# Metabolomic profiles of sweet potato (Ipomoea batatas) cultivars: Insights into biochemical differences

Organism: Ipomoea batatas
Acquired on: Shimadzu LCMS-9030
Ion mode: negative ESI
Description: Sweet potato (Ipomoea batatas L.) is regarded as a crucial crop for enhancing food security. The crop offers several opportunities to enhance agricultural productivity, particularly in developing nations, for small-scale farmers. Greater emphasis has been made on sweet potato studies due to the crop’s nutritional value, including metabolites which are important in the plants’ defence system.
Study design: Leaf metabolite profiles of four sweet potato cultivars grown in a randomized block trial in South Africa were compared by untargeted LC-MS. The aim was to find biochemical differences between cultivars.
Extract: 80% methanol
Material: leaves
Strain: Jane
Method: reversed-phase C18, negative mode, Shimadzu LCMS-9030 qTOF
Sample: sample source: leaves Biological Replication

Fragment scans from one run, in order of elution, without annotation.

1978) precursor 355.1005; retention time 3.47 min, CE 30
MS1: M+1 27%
strong (>30%): 160.016 173.041 175.039 191.055 192.060 193.061
medium (5-30%): 161.023 302.964

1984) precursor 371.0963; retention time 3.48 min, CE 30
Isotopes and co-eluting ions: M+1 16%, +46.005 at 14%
strong (>30%): 121.028

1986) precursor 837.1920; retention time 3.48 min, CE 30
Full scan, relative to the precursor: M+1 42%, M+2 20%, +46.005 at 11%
strong (>30%): 305.071
weak (<5%): 837.181

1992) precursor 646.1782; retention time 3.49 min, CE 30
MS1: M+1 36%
strong (>30%): 191.056 246.078 274.072 292.083
medium (5-30%): 202.088

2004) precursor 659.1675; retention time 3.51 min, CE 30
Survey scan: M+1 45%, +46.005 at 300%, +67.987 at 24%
strong (>30%): 305.070
medium (5-30%): 305.109
weak (<5%): 191.055

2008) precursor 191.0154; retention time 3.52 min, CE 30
strong (>30%): 127.040

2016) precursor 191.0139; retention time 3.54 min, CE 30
strong (>30%): 127.040

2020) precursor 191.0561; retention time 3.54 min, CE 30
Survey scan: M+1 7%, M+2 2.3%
strong (>30%): 169.169 191.058

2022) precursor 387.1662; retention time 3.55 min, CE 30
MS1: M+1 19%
strong (>30%): 163.112

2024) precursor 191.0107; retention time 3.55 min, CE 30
strong (>30%): 109.029 127.040
medium (5-30%): 114.415 128.752 158.341

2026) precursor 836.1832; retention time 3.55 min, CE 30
strong (>30%): 371.023 836.182
medium (5-30%): 191.057 248.986 327.033 519.105 563.085 644.127

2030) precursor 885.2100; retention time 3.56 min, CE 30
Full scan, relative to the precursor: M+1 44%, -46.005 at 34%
strong (>30%): 339.051 531.115
medium (5-30%): 313.070 353.090 369.082 885.217
weak (<5%): 191.057 530.271

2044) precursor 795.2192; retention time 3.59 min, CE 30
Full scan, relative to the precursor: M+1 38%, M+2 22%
strong (>30%): 263.096 339.051 531.116
medium (5-30%): 795.217
weak (<5%): 191.053 263.179 263.204 313.072 369.085

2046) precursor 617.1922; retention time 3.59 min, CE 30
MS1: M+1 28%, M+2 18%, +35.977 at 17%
strong (>30%): 263.096
medium (5-30%): 295.059 339.052
weak (<5%): 191.055 229.016

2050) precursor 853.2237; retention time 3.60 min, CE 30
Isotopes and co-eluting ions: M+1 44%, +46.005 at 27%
strong (>30%): 321.101
medium (5-30%): 319.085 339.051 531.116
weak (<5%): 321.078 853.226

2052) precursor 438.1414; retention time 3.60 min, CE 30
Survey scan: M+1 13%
strong (>30%): 161.024
medium (5-30%): 133.029 135.045 179.035
weak (<5%): 132.023 314.113 438.143

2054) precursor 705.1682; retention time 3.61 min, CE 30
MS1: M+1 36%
strong (>30%): 339.051 513.105
medium (5-30%): 191.056 531.117
weak (<5%): 173.046 295.061 321.039 340.288 513.226 513.504

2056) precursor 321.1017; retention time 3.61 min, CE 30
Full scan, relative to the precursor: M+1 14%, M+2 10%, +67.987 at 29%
strong (>30%): 241.145

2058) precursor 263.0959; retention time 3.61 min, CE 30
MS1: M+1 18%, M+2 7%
strong (>30%): 180.602

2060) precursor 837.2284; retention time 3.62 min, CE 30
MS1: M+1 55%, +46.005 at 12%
strong (>30%): 305.070 305.107 531.115
medium (5-30%): 339.050 837.229
weak (<5%): 191.055 305.206 305.224 305.278

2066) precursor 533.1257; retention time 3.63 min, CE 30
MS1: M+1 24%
strong (>30%): 135.044 173.045 179.035 191.055 335.078 339.052 340.055 341.057 353.087 371.098
medium (5-30%): 161.024 229.014 230.018 297.067

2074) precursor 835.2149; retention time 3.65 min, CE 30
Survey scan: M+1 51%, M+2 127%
strong (>30%): 303.091
medium (5-30%): 339.050 531.115
weak (<5%): 191.058 303.185

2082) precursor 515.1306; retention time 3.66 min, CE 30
strong (>30%): 161.024
medium (5-30%): 133.028 135.045 173.045 179.035 191.056 297.077 323.057 341.065 471.151
weak (<5%): 109.030 255.066 281.045 429.142

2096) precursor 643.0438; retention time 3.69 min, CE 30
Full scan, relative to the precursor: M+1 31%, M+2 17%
strong (>30%): 191.055 327.034 371.022
medium (5-30%): 173.047 229.015 248.987 299.038 301.053 325.019 519.099 643.044
weak (<5%): 345.045

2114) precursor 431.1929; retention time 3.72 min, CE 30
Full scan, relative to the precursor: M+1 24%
strong (>30%): 153.092

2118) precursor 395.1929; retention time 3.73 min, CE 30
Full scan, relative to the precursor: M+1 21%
strong (>30%): 173.045
medium (5-30%): 101.025 137.024 187.134 233.066

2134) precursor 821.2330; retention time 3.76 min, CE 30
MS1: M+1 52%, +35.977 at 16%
strong (>30%): 305.107
medium (5-30%): 303.092 305.070 515.122
weak (<5%): 304.093 305.234 353.089

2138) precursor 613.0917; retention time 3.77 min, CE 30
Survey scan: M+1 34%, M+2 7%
strong (>30%): 173.045 179.035 353.088 515.120
medium (5-30%): 161.024 191.055 335.076 516.127

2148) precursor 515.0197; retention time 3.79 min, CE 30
strong (>30%): 173.045 179.035 191.056
medium (5-30%): 135.045 155.035 161.024 335.078 353.088
weak (<5%): 137.024

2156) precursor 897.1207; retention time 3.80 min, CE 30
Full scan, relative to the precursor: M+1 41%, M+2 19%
strong (>30%): 301.035 380.992
medium (5-30%): 515.122
weak (<5%): 299.018 300.968 705.153

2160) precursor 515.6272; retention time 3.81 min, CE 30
strong (>30%): 135.045 173.045 179.035 180.038 191.056 192.060
medium (5-30%): 136.048 155.034 161.025 162.027 174.049 336.080 353.088 354.092

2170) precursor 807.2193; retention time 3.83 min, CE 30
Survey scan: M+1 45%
strong (>30%): 291.091
medium (5-30%): 515.120
weak (<5%): 291.185 353.090 516.123

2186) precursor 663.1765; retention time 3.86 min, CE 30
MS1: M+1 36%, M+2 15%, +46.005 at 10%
strong (>30%): 291.091
weak (<5%): 291.184 515.121

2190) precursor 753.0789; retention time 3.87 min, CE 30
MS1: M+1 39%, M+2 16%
strong (>30%): 301.036 380.992
medium (5-30%): 515.121
weak (<5%): 373.093 516.122 601.120

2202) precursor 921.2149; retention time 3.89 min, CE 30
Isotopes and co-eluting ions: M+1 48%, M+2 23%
strong (>30%): 405.087
weak (<5%): 405.194 405.214 515.121

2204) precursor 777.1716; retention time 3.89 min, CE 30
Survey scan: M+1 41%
strong (>30%): 405.087
medium (5-30%): 405.206
weak (<5%): 241.003 515.117

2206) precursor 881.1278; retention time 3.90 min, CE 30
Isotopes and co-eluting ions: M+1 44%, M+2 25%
strong (>30%): 285.040 364.998
medium (5-30%): 515.120
weak (<5%): 353.089 365.122 405.087

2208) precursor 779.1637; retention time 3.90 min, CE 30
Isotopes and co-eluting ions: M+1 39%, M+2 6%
strong (>30%): 339.051 405.086 406.091 407.086
medium (5-30%): 229.017 233.065 241.005 295.061 395.098 515.118 573.125
weak (<5%): 243.005 263.096 516.126

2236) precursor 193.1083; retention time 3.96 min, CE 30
strong (>30%): 133.029
medium (5-30%): 132.021 134.037 161.024
weak (<5%): 105.034

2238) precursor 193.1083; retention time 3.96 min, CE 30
strong (>30%): 133.029
medium (5-30%): 132.021 134.037 161.024
weak (<5%): 105.034

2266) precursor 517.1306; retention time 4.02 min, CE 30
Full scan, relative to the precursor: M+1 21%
strong (>30%): 161.024 173.045 179.034
medium (5-30%): 133.028 135.045 174.050 175.051 180.038 181.040 191.056 192.059 193.061 355.095 473.147

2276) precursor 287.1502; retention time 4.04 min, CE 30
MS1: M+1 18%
strong (>30%): 227.127

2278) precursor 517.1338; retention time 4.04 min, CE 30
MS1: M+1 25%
strong (>30%): 161.024
medium (5-30%): 133.029 135.045 173.045 179.034 191.056 473.146
weak (<5%): 161.095 180.037 181.040 192.059 193.063 354.092 431.136

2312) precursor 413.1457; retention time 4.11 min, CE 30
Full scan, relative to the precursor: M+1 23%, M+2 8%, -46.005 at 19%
strong (>30%): 148.052 163.076 256.997

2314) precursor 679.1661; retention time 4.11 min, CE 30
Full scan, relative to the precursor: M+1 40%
strong (>30%): 173.045 179.035 343.081 517.135
medium (5-30%): 161.023 191.055 311.055 335.078 353.089 354.091 355.096 485.108 635.274 647.138

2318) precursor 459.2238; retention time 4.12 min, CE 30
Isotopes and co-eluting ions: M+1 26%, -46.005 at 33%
strong (>30%): 135.043 161.023 371.207
medium (5-30%): 100.231

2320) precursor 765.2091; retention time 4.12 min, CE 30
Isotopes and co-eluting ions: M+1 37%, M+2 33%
strong (>30%): 267.091
medium (5-30%): 765.211
weak (<5%): 179.035 191.053 353.086 393.111 523.222 559.139 685.253

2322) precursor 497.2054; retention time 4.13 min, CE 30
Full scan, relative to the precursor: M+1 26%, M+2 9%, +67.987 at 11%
strong (>30%): 161.024 497.206
medium (5-30%): 133.029 135.045 177.041 179.036 203.081 213.007 256.996 411.169 417.240 453.176
weak (<5%): 288.182 447.511

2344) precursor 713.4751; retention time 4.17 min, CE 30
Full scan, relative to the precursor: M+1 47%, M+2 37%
strong (>30%): 713.475
medium (5-30%): 339.051 507.283 677.504
weak (<5%): 161.025 421.179

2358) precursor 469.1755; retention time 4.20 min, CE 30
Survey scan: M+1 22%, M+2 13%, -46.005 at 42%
strong (>30%): 215.165
medium (5-30%): 135.045 155.035 161.025 173.046 192.042 193.050 295.117 389.217 451.170 469.176
weak (<5%): 136.060 169.158 307.136

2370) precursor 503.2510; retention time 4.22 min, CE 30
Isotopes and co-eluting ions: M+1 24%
strong (>30%): 113.023

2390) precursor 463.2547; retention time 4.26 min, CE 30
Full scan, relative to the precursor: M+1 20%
strong (>30%): 300.025

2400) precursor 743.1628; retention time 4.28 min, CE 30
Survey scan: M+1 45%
strong (>30%): 193.051
medium (5-30%): 135.045 192.042 327.088
weak (<5%): 193.140 243.124 257.128 301.124 371.080

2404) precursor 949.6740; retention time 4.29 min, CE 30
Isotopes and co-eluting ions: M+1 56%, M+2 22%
strong (>30%): 903.667
medium (5-30%): 949.676
weak (<5%): 903.824

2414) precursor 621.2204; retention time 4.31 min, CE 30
strong (>30%): 161.024 577.232 577.266
medium (5-30%): 133.029 179.035 535.256
weak (<5%): 135.044 161.091 162.027 163.029 373.259 535.219 577.378 577.419

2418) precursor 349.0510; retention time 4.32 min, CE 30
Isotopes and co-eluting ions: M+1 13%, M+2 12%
strong (>30%): 201.998 234.023
medium (5-30%): 174.001 190.034 202.033 218.031 221.030 247.029 248.040 250.054 262.053

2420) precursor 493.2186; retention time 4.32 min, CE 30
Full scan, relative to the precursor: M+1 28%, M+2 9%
strong (>30%): 161.024
medium (5-30%): 133.029 179.035 447.223

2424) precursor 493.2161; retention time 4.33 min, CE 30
strong (>30%): 161.024
medium (5-30%): 133.030 179.034 447.223 493.211
weak (<5%): 101.022 135.047

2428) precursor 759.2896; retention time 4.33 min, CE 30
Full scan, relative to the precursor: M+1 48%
strong (>30%): 560.203 607.256 639.286 683.272 715.298
medium (5-30%): 285.124 456.190 516.221 546.189 547.238 592.232 651.248

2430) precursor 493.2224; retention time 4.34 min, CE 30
strong (>30%): 161.024
medium (5-30%): 113.024 133.028 179.034 233.066 315.179 447.224

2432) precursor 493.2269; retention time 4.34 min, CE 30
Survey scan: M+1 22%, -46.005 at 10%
strong (>30%): 161.024
medium (5-30%): 113.023 131.035 133.029 179.036 315.180 447.224
weak (<5%): 134.034 243.069 474.744

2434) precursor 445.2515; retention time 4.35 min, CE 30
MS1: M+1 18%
strong (>30%): 330.236 401.275
medium (5-30%): 252.992

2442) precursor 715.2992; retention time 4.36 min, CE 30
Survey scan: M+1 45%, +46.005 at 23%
strong (>30%): 547.234 560.207 607.258 639.285 683.274
medium (5-30%): 285.124 516.218 545.179 546.191 565.241 591.224 592.233 651.251 715.300

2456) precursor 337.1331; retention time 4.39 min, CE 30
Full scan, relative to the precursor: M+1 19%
strong (>30%): 275.134

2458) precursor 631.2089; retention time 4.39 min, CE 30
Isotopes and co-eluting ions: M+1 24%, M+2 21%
strong (>30%): 173.046 215.164 389.218 631.206
medium (5-30%): 161.025 295.121 451.165 469.176

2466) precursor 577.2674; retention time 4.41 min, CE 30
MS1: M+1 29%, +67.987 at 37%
strong (>30%): 161.023 577.265
medium (5-30%): 101.026 131.034 133.027 135.045 149.045 179.035 191.056 531.283

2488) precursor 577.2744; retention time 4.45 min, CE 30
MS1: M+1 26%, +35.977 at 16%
strong (>30%): 161.024
medium (5-30%): 179.034 531.283 533.298

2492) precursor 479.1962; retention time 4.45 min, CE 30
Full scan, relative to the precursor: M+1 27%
strong (>30%): 177.041 256.998 479.196
medium (5-30%): 249.497

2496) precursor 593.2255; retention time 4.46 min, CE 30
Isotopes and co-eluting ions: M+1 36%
strong (>30%): 161.024 549.234
medium (5-30%): 135.045 179.034

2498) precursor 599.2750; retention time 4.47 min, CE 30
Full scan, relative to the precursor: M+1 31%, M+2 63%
strong (>30%): 599.276

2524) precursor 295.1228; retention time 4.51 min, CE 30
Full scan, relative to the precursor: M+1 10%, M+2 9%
strong (>30%): 215.166

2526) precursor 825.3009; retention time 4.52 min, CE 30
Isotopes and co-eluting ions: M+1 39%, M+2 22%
strong (>30%): 339.052
medium (5-30%): 295.062 337.164 379.173 737.317
weak (<5%): 627.283

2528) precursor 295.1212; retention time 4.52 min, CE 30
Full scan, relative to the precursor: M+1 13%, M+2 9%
strong (>30%): 215.165

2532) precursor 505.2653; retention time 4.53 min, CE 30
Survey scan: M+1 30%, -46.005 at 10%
strong (>30%): 179.035

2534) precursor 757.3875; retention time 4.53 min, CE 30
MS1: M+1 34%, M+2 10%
strong (>30%): 757.389
medium (5-30%): 431.262 593.320 739.373
weak (<5%): 611.342

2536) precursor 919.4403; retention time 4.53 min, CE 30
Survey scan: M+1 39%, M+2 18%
strong (>30%): 919.441

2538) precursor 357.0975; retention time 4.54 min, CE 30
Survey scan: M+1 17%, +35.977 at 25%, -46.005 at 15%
strong (>30%): 133.029 193.052
medium (5-30%): 134.037 150.027 161.021 164.046 177.020 192.042

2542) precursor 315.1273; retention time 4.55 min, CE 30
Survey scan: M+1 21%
strong (>30%): 315.128
medium (5-30%): 150.965 151.007

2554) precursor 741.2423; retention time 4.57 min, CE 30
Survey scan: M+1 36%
strong (>30%): 339.052
medium (5-30%): 229.015 295.061 653.262 705.364

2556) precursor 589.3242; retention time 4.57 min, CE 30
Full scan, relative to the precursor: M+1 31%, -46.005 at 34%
strong (>30%): 161.046

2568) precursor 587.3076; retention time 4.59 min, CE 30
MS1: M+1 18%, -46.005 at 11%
strong (>30%): 113.025 293.698

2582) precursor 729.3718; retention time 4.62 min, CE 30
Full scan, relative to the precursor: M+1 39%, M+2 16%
strong (>30%): 729.372
medium (5-30%): 183.101 225.114 243.123 603.281

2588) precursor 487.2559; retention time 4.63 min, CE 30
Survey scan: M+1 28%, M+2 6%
strong (>30%): 357.484

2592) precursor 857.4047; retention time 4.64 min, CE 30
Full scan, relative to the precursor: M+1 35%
strong (>30%): 857.404
weak (<5%): 398.905

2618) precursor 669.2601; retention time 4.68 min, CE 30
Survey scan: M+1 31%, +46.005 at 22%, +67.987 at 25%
strong (>30%): 201.017 601.268
medium (5-30%): 161.025 243.029 583.258

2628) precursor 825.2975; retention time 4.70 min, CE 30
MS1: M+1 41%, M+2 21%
strong (>30%): 339.052
medium (5-30%): 271.152 295.062 737.326
weak (<5%): 543.614 637.228

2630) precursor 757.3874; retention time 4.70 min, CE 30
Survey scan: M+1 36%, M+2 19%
strong (>30%): 757.390
medium (5-30%): 551.310
weak (<5%): 739.380

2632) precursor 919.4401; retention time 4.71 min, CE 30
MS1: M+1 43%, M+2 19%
strong (>30%): 919.440
weak (<5%): 919.595 919.618

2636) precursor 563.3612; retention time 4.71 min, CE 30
strong (>30%): 161.024 519.224
medium (5-30%): 133.029 135.044 179.035 477.215
weak (<5%): 161.111 381.085

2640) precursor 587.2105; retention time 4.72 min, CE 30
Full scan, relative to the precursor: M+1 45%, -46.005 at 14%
strong (>30%): 161.024 519.226
medium (5-30%): 135.045 179.034 201.018 381.080

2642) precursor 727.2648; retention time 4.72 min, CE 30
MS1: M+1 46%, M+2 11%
strong (>30%): 547.236 607.256 651.247
medium (5-30%): 365.113 565.244
